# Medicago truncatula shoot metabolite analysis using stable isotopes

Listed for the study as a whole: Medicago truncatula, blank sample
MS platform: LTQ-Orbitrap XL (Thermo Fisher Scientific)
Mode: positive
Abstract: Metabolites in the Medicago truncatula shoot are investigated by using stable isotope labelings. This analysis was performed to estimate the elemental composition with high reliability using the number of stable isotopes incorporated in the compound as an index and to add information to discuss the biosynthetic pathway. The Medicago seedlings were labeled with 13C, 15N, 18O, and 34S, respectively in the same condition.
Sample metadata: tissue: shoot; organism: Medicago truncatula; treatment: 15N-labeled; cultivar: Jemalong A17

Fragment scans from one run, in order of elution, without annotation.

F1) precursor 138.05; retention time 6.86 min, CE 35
strong (>30%): 138.10
medium (5-30%): 94.09 93.12 91.99
weak (<5%): 119.52 95.13 89.98 68.03 63.03

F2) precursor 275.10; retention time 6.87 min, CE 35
strong (>30%): 152.07 138.00
medium (5-30%): 231.21 94.03

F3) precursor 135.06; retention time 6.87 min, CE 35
strong (>30%): 88.93
medium (5-30%): 117.11 75.10
weak (<5%): 103.13

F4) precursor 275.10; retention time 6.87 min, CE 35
strong (>30%): 152.08 139.06 138.07
medium (5-30%): 232.15 153.09 94.01
weak (<5%): 188.12 95.03

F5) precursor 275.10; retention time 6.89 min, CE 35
strong (>30%): 152.10 138.12
medium (5-30%): 231.24 94.04

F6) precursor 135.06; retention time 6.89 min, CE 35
strong (>30%): 88.98
medium (5-30%): 117.04 75.04

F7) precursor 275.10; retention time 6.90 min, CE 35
strong (>30%): 152.08 139.11 138.07
medium (5-30%): 232.16 153.05 94.01
weak (<5%): 95.02

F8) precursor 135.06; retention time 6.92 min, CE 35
strong (>30%): 88.92
medium (5-30%): 117.04 75.08

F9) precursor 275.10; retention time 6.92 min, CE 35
strong (>30%): 152.07 138.08
medium (5-30%): 231.13 94.01

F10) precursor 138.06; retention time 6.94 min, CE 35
strong (>30%): 138.06
medium (5-30%): 121.03 120.06 119.03 101.18 93.97 92.20 89.04
weak (<5%): 108.84 93.20 90.61 80.95 57.86

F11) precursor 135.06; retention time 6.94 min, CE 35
strong (>30%): 88.95
medium (5-30%): 116.93
weak (<5%): 75.03

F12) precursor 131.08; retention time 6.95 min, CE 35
strong (>30%): 84.99
